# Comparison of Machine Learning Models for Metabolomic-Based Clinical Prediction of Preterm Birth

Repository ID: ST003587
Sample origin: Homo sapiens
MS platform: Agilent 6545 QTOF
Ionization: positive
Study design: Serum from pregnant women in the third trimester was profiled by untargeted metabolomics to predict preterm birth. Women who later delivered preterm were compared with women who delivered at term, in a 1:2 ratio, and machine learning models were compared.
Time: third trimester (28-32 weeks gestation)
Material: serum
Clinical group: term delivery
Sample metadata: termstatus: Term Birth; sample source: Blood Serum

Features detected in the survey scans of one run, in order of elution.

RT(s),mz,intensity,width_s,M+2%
613,371.095,7.6e2,4,-
613,392.174,5.3e2,4,-
613,369.098,1.4e3,3,-
614,552.364,7.7e2,13,-
614,443.806,2.3e3,12,-
614,365.192,5.9e2,15,-
614,343.223,3.8e3,4,-
614,560.880,2.4e3,12,-
614,274.273,5.7e2,31,-
615,522.354,3.7e3,5,-
615,319.224,2.3e3,6,-
615,544.336,1.3e3,6,-
615,280.654,8.7e2,6,-
615,476.294,6.5e2,13,-
616,677.953,7.0e2,10,-
617,345.166,1.9e3,4,-
617,287.198,6.8e2,5,-
618,461.619,5.7e2,15,-
618,680.431,1.2e3,13,-
618,91.504,2.9e3,139,-
618,204.138,1.3e3,4,-
618,293.208,5.1e2,11,-
618,825.552,2.2e3,11,-
618,117.959,6.4e2,155,-
619,461.284,8.3e2,14,-
619,422.295,8.1e2,11,-
619,413.280,5.7e2,11,-
619,446.608,5.0e2,14,-
619,538.867,2.5e3,12,-
619,826.556,8.5e2,10,-
619,142.976,5.8e2,62,-
619,539.333,5.5e2,13,-
620,680.932,9.1e2,13,-
620,421.793,1.6e3,12,-
620,530.353,7.0e2,13,-
620,586.450,5.8e2,10,-
620,480.308,3.0e3,4,-
620,655.939,1.1e3,10,-
620,259.631,5.6e2,5,-
621,591.406,3.6e3,9,-
621,502.289,1.0e3,4,-
621,795.541,8.9e2,9,-
621,539.869,6.2e2,9,-
621,178.088,3.7e3,4,-
621,658.418,2.1e3,11,-
621,198.601,1.1e3,4,-
622,656.441,6.7e2,12,-
622,438.296,1.6e3,3,-
622,291.161,8.2e2,3,-
622,333.165,7.2e2,3,-
622,460.279,6.4e2,5,-
622,221.117,5.7e2,4,-
622,399.174,1.9e3,4,-
622,224.093,9.9e2,3,-
622,416.164,8.5e2,3,-
622,409.266,8.2e2,9,-
623,393.157,1.2e3,3,-
623,328.179,1.1e3,3,-
623,347.182,9.5e2,4,-
623,524.992,5.9e2,15,-
623,249.184,1.7e3,4,-
623,456.268,7.0e2,4,-
623,319.187,5.7e2,4,-
623,225.091,5.1e2,3,-
623,333.145,1.8e3,4,-
624,513.341,2.2e3,3,-
624,569.299,1.7e3,3,-
624,294.139,6.3e2,4,-
624,285.153,3.2e3,4,-
624,516.854,2.7e3,13,-
624,402.760,1.4e3,13,-
624,575.315,1.3e3,3,-
624,434.256,9.6e2,4,-
624,587.271,6.2e2,3,-
624,367.244,5.5e2,3,-
625,576.409,1.3e3,4,-
625,633.927,1.2e3,13,-
625,365.135,7.4e2,4,-
625,524.657,6.5e2,14,-
625,796.544,5.1e2,8,-
625,402.258,3.5e3,12,-
625,636.404,2.7e3,14,-
625,489.338,7.4e2,4,-
626,263.198,2.5e3,5,-
626,519.833,3.4e3,13,-
626,781.527,3.1e3,10,-
626,341.207,1.4e3,6,-
626,517.355,1.4e3,12,-
626,412.242,1.0e3,3,-
626,801.494,9.2e2,3,-
626,399.780,6.6e2,9,-
626,776.571,6.3e2,11,-
626,445.313,1.9e3,4,-
626,104.107,1.1e3,7,-
626,634.428,8.0e2,14,-
626,308.279,5.0e2,4,-
627,289.641,1.1e3,5,-
627,508.338,9.0e2,14,-
627,291.252,5.1e2,4,-
627,533.148,8.6e2,4,-
627,401.286,3.8e3,3,-
627,636.906,1.7e3,13,-
627,451.229,6.8e2,4,-
628,757.469,2.2e3,3,-
628,752.512,5.6e2,3,-
629,480.343,9.8e2,6,-
629,509.982,6.9e2,14,-
629,546.343,5.1e2,6,-
629,713.443,3.3e3,4,-
629,708.487,9.3e2,3,-
629,294.206,6.4e2,4,-
630,504.351,3.5e3,3,-
630,482.359,1.6e3,6,-
630,503.258,1.1e3,3,-
630,258.111,5.7e2,4,-
630,299.161,3.8e3,3,-
630,249.124,1.9e3,4,-
630,611.914,1.6e3,13,-
630,322.237,1.4e3,4,-
630,497.243,9.7e2,3,-
630,441.284,5.9e2,3,-
630,221.117,5.3e2,4,-
630,615.394,8.3e2,14,-
631,664.461,1.3e3,3,-
631,612.415,1.2e3,12,-
631,346.133,5.8e2,3,-
631,614.392,3.7e3,13,-
631,497.820,3.4e3,12,-
632,494.840,2.7e3,12,-
632,335.181,6.1e2,4,-
632,620.435,1.8e3,3,-
633,486.327,7.8e2,13,-
633,614.893,2.2e3,13,-
633,547.380,1.8e3,8,-
634,576.409,1.8e3,3,-
634,737.501,3.7e3,10,-
634,321.239,7.4e2,5,-
635,732.545,6.4e2,11,-
635,380.245,8.2e2,10,-
636,495.307,8.7e2,11,-
636,289.213,7.0e2,7,-
636,532.383,1.5e3,4,-
636,473.831,5.1e2,10,-
636,480.631,7.9e2,15,-
636,731.464,5.1e2,15,-
637,495.641,6.5e2,12,-
637,317.208,7.0e2,6,-
637,488.357,6.5e2,4,-
638,475.807,3.0e3,12,-
638,472.828,2.6e3,11,-
638,590.402,1.2e3,13,-
638,401.265,9.0e2,4,-
638,709.451,8.3e2,13,-
638,361.234,1.5e3,4,-
638,593.381,9.6e2,12,-
638,405.260,2.6e3,3,-
638,399.198,8.5e2,5,-
639,589.901,1.9e3,12,-
639,236.164,1.6e3,4,-
639,480.966,5.8e2,15,-
639,464.313,1.2e3,10,-
639,296.152,1.0e3,3,-
639,262.144,3.7e3,3,-
639,199.093,2.5e3,4,-
639,399.250,1.1e3,3,-
639,161.096,1.0e3,4,-
639,316.666,5.0e2,3,-
640,421.231,3.3e3,3,-
640,473.329,1.4e3,12,-
640,927.620,7.6e2,10,-
640,299.161,7.0e2,4,-
640,709.953,6.1e2,12,-
640,300.090,5.9e2,4,-
640,296.655,5.5e2,2,-
640,706.973,5.0e2,11,-
640,581.385,5.0e2,6,-
641,327.228,5.0e2,4,-
641,687.940,9.2e2,12,-
642,568.389,1.2e3,14,-
642,283.224,7.3e2,5,-
642,684.960,6.2e2,13,-
642,687.438,1.3e3,12,-
643,693.474,3.1e3,9,-
643,688.518,6.5e2,10,-
643,685.462,5.0e2,13,-
643,567.887,2.1e3,13,-
643,371.275,7.2e2,11,-
644,327.250,7.8e2,10,-
644,503.354,6.4e2,7,-
644,331.187,5.4e2,4,-
644,454.295,7.3e2,12,-
644,442.301,5.7e2,11,-
645,883.594,9.5e2,13,-
645,69.994,9.2e2,78,-
645,78.999,5.3e2,133,-
645,544.005,5.5e2,14,-
645,450.814,1.8e3,11,-
646,465.955,7.9e2,10,-
646,397.197,5.5e2,5,-
646,559.373,6.5e2,13,-
